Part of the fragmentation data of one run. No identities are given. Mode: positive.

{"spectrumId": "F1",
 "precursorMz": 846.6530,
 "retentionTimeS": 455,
 "ions": [[184.0725, 15], [639.5714, 12], [666.6290, 5], [683.6390, 3], [684.6406, 10], [780.5933, 27], [787.5478, 2], [788.6159, 100], [846.6568, 54]]}

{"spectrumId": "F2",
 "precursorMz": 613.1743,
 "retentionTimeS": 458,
 "ions": [[311.2571, 11], [313.2738, 54], [337.2736, 55], [339.2905, 15], [355.0693, 5], [575.5027, 100], [577.5113, 3], [578.5125, 4], [593.5118, 3], [610.5381, 18]]}

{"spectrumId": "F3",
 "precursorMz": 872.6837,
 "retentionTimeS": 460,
 "ions": [[184.0724, 16], [814.6314, 100], [822.6377, 43], [872.6787, 28]]}

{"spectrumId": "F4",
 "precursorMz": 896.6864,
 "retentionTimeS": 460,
 "ions": [[184.0725, 16], [814.6301, 100], [822.6396, 3], [838.6315, 74], [872.6771, 22], [896.6766, 23]]}

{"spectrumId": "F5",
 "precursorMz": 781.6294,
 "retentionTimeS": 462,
 "ions": [[184.0729, 26], [389.3045, 14], [390.3080, 17], [392.2918, 8], [393.2968, 5], [640.5732, 30], [721.5046, 3], [722.4797, 2], [762.5995, 100]]}

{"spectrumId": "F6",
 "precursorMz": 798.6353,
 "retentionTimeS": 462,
 "ions": [[184.0722, 21], [389.3055, 11], [390.3080, 11], [392.2949, 4], [640.5764, 25], [657.5793, 7], [762.6015, 16], [780.6622, 11], [781.5954, 89], [798.6303, 100]]}

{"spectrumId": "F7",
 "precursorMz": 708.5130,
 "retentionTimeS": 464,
 "ions": [[337.2715, 12], [495.2632, 11], [551.3277, 15], [607.3917, 28], [641.5110, 100], [663.4523, 52], [669.5447, 17], [686.4379, 26], [686.5699, 21], [708.5095, 91]]}

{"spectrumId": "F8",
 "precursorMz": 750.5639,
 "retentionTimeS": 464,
 "ions": [[88.1118, 14], [184.0713, 6], [495.2675, 10], [551.3256, 16], [607.3892, 16], [641.5117, 21], [663.4510, 35], [686.4421, 6], [708.5073, 37], [750.5590, 100]]}

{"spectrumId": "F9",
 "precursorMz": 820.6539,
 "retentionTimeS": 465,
 "ions": [[184.0715, 19], [643.5952, 11], [725.5067, 3], [761.5532, 2], [761.6228, 2], [762.5972, 17], [784.5815, 100]]}

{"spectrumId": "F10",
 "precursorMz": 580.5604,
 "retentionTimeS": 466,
 "ions": [[264.2667, 53], [282.2802, 8], [292.2990, 17], [369.3456, 6], [369.3546, 14], [478.3835, 8], [478.5018, 7], [562.5513, 100], [563.4734, 11], [580.5602, 54]]}

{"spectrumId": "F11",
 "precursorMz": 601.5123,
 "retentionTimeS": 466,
 "ions": [[263.2326, 3], [264.2682, 16], [282.2759, 3], [292.2991, 4], [369.3517, 6], [384.3213, 4], [478.3843, 5], [562.5590, 30], [580.5425, 5], [601.5162, 100]]}

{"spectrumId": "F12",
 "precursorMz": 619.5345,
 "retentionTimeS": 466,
 "ions": [[337.2734, 2], [369.3770, 2], [384.3132, 4], [562.5555, 11], [580.5591, 6], [601.4559, 3], [601.5168, 100], [619.5283, 32]]}

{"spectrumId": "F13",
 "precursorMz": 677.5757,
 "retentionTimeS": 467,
 "ions": [[59.0621, 21], [495.2805, 16], [496.2676, 39], [601.5226, 67], [608.3939, 33], [617.1774, 34], [619.5253, 41], [664.4602, 100], [664.5912, 73], [677.5676, 60]]}

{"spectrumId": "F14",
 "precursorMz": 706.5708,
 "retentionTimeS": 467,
 "ions": [[496.2615, 10], [552.3392, 6], [565.5555, 100], [601.5266, 16], [608.3845, 7], [617.1837, 33], [664.4545, 34], [664.5849, 16], [677.5576, 24], [706.5737, 95]]}

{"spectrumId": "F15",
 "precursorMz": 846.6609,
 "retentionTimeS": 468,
 "ions": [[184.0725, 88], [652.6213, 9], [670.6324, 12], [774.6314, 8], [787.5642, 16], [787.6686, 8], [788.6206, 71], [788.6668, 100], [813.6818, 28], [832.5856, 45]]}

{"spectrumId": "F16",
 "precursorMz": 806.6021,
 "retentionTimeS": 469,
 "ions": [[184.0728, 4], [385.2744, 2], [420.3228, 1], [665.5881, 56], [804.5859, 13], [806.6040, 100]]}

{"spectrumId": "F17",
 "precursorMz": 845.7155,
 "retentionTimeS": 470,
 "ions": [[184.0729, 14], [652.5964, 27], [776.5927, 38], [787.6680, 71], [835.6677, 100], [845.7198, 9]]}

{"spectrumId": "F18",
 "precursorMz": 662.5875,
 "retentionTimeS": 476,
 "ions": [[271.2410, 5], [289.2514, 12], [313.2721, 4], [337.2729, 39], [339.2880, 93], [363.2881, 54], [365.3042, 17], [589.5182, 4], [627.5327, 100], [645.5440, 85]]}

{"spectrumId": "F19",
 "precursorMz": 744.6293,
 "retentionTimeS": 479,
 "ions": [[184.0724, 25], [239.2352, 2], [265.2513, 3], [313.2734, 54], [339.2890, 56], [551.4999, 2], [577.5173, 100], [595.5266, 5], [612.5543, 20], [744.6256, 99]]}

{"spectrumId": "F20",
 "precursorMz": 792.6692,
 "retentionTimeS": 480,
 "ions": [[184.0725, 54], [185.0753, 11], [186.0766, 4], [264.2677, 16], [612.6049, 8], [614.6237, 3], [630.6227, 4], [633.5820, 21], [766.6584, 6], [774.6331, 100]]}

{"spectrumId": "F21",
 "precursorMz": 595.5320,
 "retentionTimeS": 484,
 "ions": [[236.2368, 53], [264.2682, 46], [265.2716, 9], [369.3517, 42], [370.3536, 15], [558.5667, 12], [559.5729, 6], [576.5710, 100], [577.5190, 54], [577.5744, 60]]}

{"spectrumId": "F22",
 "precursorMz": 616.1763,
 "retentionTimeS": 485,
 "ions": [[236.2365, 8], [264.2687, 43], [282.2759, 7], [576.5681, 15], [577.5146, 12], [577.5755, 20], [594.5823, 9], [595.5846, 14], [602.5867, 87], [616.1780, 100]]}

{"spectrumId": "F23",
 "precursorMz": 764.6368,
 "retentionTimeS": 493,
 "ions": [[184.0716, 5], [282.2801, 3], [369.3509, 4], [467.3728, 6], [491.3734, 10], [575.5005, 5], [579.5375, 6], [669.5384, 100], [704.5782, 9], [704.6654, 20]]}

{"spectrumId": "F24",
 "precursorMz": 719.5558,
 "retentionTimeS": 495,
 "ions": [[339.2890, 13], [369.3500, 6], [415.3195, 6], [553.4590, 8], [604.5967, 5], [622.6141, 26], [640.6217, 35], [697.5708, 10], [714.6026, 21], [719.5547, 100]]}

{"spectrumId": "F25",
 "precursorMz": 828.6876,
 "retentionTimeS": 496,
 "ions": [[184.0721, 14], [630.6180, 6], [648.6252, 7], [749.5065, 2], [769.4808, 3], [804.6321, 2], [808.5922, 24], [810.6780, 19], [820.6609, 100], [828.6891, 67]]}

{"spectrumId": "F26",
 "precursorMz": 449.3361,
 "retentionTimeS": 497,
 "ions": [[59.0615, 100], [149.0207, 22], [195.0132, 12], [195.0517, 5], [219.0549, 33], [237.0629, 5], [279.0931, 33], [279.1295, 6], [279.1724, 9], [449.3398, 47]]}

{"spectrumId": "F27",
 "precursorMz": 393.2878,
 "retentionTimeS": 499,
 "ions": [[57.0719, 7], [71.0849, 8], [149.0222, 100], [150.0251, 83], [151.0275, 64], [167.0339, 31], [168.0341, 10], [168.0508, 7], [281.1564, 15], [393.2919, 29]]}

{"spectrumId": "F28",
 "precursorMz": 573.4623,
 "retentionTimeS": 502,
 "ions": [[59.0617, 21], [149.0589, 18], [163.1105, 9], [167.0697, 12], [419.3528, 93], [475.4109, 100], [531.4658, 29], [538.5254, 9], [548.5005, 98], [573.4608, 43]]}

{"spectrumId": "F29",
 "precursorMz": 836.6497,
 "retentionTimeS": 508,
 "ions": [[184.0720, 6], [645.4822, 1], [653.6021, 1], [687.6263, 1], [695.6320, 29], [777.5897, 2], [794.6831, 2], [828.5521, 3], [828.6806, 20], [836.6619, 100]]}

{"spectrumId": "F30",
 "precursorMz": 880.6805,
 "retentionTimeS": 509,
 "ions": [[184.0719, 10], [185.0743, 1], [695.6320, 2], [820.5777, 1], [836.6282, 2], [836.6721, 3], [870.6236, 1], [870.6921, 14], [870.7742, 1], [880.6874, 100]]}

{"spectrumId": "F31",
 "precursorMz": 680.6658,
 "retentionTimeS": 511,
 "ions": [[59.0619, 19], [381.2962, 2], [551.3279, 2], [604.5951, 2], [607.3898, 2], [616.1773, 6], [663.4521, 8], [670.6087, 35], [676.6188, 26], [680.6648, 100]]}

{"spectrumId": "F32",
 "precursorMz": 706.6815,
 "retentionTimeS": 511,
 "ions": [[59.0624, 20], [604.6041, 2], [607.3900, 3], [630.6168, 3], [663.4523, 5], [670.6090, 8], [676.6219, 6], [680.6002, 2], [680.6626, 35], [706.6800, 100]]}

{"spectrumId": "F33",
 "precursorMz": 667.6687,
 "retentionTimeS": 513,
 "ions": [[264.2679, 14], [339.2894, 68], [340.2924, 29], [367.3206, 71], [368.3239, 37], [604.6042, 51], [622.6109, 16], [631.5651, 82], [632.5693, 100], [650.5796, 14]]}

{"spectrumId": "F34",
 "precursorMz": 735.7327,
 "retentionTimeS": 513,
 "ions": [[88.1123, 40], [264.2679, 7], [604.6055, 9], [630.6152, 18], [632.5906, 5], [648.6295, 9], [671.5594, 29], [671.6123, 86], [709.7167, 35], [735.7337, 100]]}

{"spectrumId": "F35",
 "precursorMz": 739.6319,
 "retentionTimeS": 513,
 "ions": [[59.0614, 14], [604.6032, 6], [630.6181, 13], [648.6251, 8], [671.5598, 11], [671.6110, 30], [709.7124, 15], [735.5746, 13], [735.7331, 58], [739.6354, 100]]}

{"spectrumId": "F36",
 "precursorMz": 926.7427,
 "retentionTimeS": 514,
 "ions": [[184.0725, 9], [293.2100, 7], [599.5028, 18], [627.4616, 3], [629.4762, 49], [827.6741, 3], [844.6782, 100], [891.7084, 5], [909.7230, 8], [926.7424, 94]]}

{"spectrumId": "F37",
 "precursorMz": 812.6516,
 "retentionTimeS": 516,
 "ions": [[161.1307, 4], [184.0724, 34], [301.2140, 3], [319.2249, 6], [369.3520, 100], [671.6326, 34], [687.5708, 9], [698.6089, 11], [722.5223, 6], [722.6084, 42]]}

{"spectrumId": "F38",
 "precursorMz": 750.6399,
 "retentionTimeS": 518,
 "ions": [[359.2180, 9], [369.3524, 3], [616.1718, 3], [703.5615, 23], [727.5626, 100], [727.6324, 5], [750.6349, 19]]}

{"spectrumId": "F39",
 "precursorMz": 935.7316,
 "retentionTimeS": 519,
 "ions": [[184.0727, 7], [625.5150, 5], [749.5118, 6], [763.6315, 2], [782.5700, 23], [808.5833, 69], [808.6693, 3], [935.7314, 100]]}

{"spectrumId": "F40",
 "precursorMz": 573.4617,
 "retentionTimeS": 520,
 "ions": [[59.0617, 29], [149.0228, 46], [167.0334, 7], [209.0772, 2], [279.1556, 11], [306.0658, 3], [384.3131, 5], [391.2835, 100], [419.3140, 5], [436.3401, 96]]}

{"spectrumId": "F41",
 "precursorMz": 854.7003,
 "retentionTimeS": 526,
 "ions": [[184.0719, 12], [359.2189, 5], [369.3504, 16], [701.5487, 4], [722.6083, 7], [726.5508, 21], [726.6364, 39], [726.7017, 8], [727.5628, 42], [854.7003, 100]]}

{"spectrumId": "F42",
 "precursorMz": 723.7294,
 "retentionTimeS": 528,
 "ions": [[88.1130, 4], [301.2155, 3], [369.3509, 41], [370.3544, 57], [429.3708, 4], [589.3700, 2], [645.4421, 100], [688.5717, 5], [706.5830, 3], [723.7363, 11]]}

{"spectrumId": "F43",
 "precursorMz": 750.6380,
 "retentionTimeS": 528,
 "ions": [[88.1122, 4], [369.3508, 50], [370.3546, 37], [645.4398, 33], [706.5773, 3], [709.3663, 4], [723.5319, 19], [723.6107, 26], [723.7340, 5], [750.6383, 100]]}

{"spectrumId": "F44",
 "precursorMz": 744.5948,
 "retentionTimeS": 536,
 "ions": [[184.0726, 6], [197.0802, 13], [603.5388, 5], [646.6395, 5], [664.6592, 55], [672.6252, 37], [682.5925, 17], [682.6694, 100], [727.5689, 10], [744.5921, 55]]}

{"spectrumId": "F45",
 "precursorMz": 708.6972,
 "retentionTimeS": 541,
 "ions": [[59.0615, 18], [411.3471, 9], [435.3484, 9], [579.5338, 8], [580.5379, 7], [632.6320, 8], [663.4498, 6], [699.4883, 13], [699.5882, 49], [708.6967, 100]]}

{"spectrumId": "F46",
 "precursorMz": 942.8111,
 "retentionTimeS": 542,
 "ions": [[184.0722, 9], [599.5033, 6], [647.4926, 2], [830.5626, 10], [830.6979, 78], [879.7429, 6], [942.8098, 100]]}

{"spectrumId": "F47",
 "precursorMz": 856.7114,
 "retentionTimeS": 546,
 "ions": [[184.0724, 18], [634.6454, 1], [759.5713, 3], [761.5007, 2], [773.5371, 1], [788.6171, 1], [791.5452, 2], [846.6937, 40], [856.7155, 100]]}

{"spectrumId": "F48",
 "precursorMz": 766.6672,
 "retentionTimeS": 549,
 "ions": [[88.1123, 3], [184.0726, 18], [463.3760, 3], [760.5827, 100], [766.6677, 20]]}

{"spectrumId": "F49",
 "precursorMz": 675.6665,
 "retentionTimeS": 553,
 "ions": [[360.3518, 88], [616.1746, 2], [640.6281, 100], [658.6385, 3], [675.6639, 27]]}

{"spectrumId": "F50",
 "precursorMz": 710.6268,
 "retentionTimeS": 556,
 "ions": [[383.3685, 4], [411.3451, 9], [437.3600, 8], [549.4871, 2], [577.5151, 7], [680.6167, 48], [692.6852, 2], [703.5518, 3], [703.6937, 100], [710.6263, 27]]}

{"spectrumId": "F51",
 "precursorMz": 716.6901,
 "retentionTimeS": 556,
 "ions": [[59.0618, 23], [325.2106, 2], [343.2234, 7], [680.6121, 2], [703.6940, 4], [710.6251, 3], [711.5664, 100], [716.6888, 40]]}

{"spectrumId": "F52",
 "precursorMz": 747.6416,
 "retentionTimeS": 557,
 "ions": [[59.0628, 18], [88.1113, 8], [184.0718, 19], [369.3497, 45], [641.6251, 10], [711.5660, 79], [716.6931, 39], [734.5660, 60], [734.6409, 100], [747.6354, 89]]}

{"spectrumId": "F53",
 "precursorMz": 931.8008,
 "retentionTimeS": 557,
 "ions": [[184.0721, 18], [489.3947, 4], [599.5049, 4], [786.5994, 100], [931.8001, 28]]}

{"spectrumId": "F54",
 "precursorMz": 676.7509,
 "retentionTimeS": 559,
 "ions": [[360.3516, 29], [361.3553, 30], [640.6273, 8], [641.6290, 100], [642.6918, 8], [643.0743, 4], [643.2830, 13], [643.4815, 8], [643.6713, 5], [659.6417, 6]]}

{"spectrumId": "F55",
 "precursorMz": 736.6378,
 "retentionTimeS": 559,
 "ions": [[367.3347, 9], [369.3503, 30], [437.3620, 8], [439.3766, 33], [463.3771, 27], [547.4689, 4], [575.5020, 26], [641.6281, 43], [671.5686, 6], [736.6424, 100]]}

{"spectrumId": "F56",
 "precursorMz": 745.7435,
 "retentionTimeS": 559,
 "ions": [[88.1123, 27], [369.3522, 7], [437.3590, 10], [439.3784, 38], [463.3781, 38], [547.4727, 7], [575.5024, 41], [603.5294, 5], [641.6309, 21], [736.6398, 100]]}

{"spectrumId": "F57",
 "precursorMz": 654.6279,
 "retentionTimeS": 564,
 "ions": [[313.2729, 29], [339.2881, 29], [341.3045, 11], [367.3196, 5], [593.5857, 59], [611.5970, 10], [619.6022, 100], [628.6248, 10], [637.6135, 35], [654.6364, 28]]}

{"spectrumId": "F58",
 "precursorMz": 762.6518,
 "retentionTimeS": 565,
 "ions": [[184.0721, 12], [369.3512, 11], [463.3773, 7], [465.3922, 15], [489.3924, 12], [491.4074, 3], [575.5019, 22], [601.5175, 5], [687.5665, 8], [762.6582, 100]]}

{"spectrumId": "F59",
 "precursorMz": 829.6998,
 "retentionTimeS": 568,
 "ions": [[59.0620, 5], [184.0726, 4], [646.4871, 3], [770.4785, 3], [793.6323, 65], [829.6990, 100]]}

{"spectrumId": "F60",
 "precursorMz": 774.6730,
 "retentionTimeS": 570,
 "ions": [[88.1124, 16], [184.0732, 5], [604.5354, 1], [711.6259, 1], [732.5468, 1], [732.6350, 1], [745.6230, 31], [745.7083, 1], [756.5466, 3], [774.6729, 100]]}

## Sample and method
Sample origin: Mus musculus
Run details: treatment: maternal control diet, no BPA; time: 10 months; material: plasma
Dataset: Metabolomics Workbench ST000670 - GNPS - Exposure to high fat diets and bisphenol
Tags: Metabolomics Workbench, ST000670, MS analysis
